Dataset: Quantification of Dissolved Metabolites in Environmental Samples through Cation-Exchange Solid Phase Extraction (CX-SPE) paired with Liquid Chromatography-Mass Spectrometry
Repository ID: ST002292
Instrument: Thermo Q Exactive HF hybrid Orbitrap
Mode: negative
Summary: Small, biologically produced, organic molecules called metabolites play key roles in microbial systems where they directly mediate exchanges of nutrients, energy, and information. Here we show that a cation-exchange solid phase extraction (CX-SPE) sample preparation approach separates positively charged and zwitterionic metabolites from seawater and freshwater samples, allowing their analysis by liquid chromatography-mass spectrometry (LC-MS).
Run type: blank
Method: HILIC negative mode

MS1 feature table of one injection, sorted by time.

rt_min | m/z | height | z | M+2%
1.82 | 290.141 | 4.4e4 | - | -
1.82 | 232.098 | 4.3e4 | - | -
1.84 | 251.002 | 2.6e5 | - | -
1.84 | 181.065 | 1.7e5 | - | -
1.84 | 107.049 | 1.6e5 | - | -
1.84 | 226.036 | 1.3e5 | - | -
1.84 | 192.103 | 1.2e5 | - | -
1.84 | 170.028 | 9.4e4 | - | -
1.84 | 160.040 | 7.1e4 | - | -
1.84 | 236.093 | 6.1e4 | - | -
1.84 | 272.094 | 6.1e4 | - | -
1.84 | 126.904 | 4.3e4 | - | -
1.84 | 153.055 | 4.2e4 | - | -
1.85 | 191.035 | 3.5e5 | - | -
1.85 | 161.060 | 3.2e5 | - | -
1.85 | 215.071 | 1.7e5 | - | -
1.85 | 212.006 | 1.2e5 | - | -
1.85 | 258.008 | 9.6e4 | - | -
1.85 | 159.081 | 9.1e4 | - | -
1.85 | 119.049 | 9.0e4 | - | -
1.85 | 231.034 | 8.0e4 | - | -
1.85 | 206.082 | 7.2e4 | - | -
1.85 | 200.174 | 4.1e4 | - | -
1.87 | 145.086 | 3.4e5 | - | -
1.87 | 118.029 | 3.4e5 | - | -
1.87 | 242.013 | 1.9e5 | - | -
1.87 | 185.061 | 1.3e5 | - | -
1.87 | 182.991 | 1.2e5 | - | -
1.87 | 209.028 | 1.1e5 | - | -
1.87 | 155.107 | 6.9e4 | - | -
1.87 | 124.040 | 6.4e4 | - | -
1.87 | 230.091 | 5.6e4 | - | -
1.87 | 291.161 | 4.6e4 | - | -
1.87 | 300.171 | 4.2e4 | - | -
1.88 | 229.062 | 1.6e5 | - | -
1.88 | 219.012 | 1.3e5 | - | -
1.88 | 238.018 | 1.1e5 | - | -
1.88 | 243.067 | 8.2e4 | - | -
1.88 | 186.056 | 6.1e4 | - | -
1.88 | 167.997 | 5.7e4 | - | -
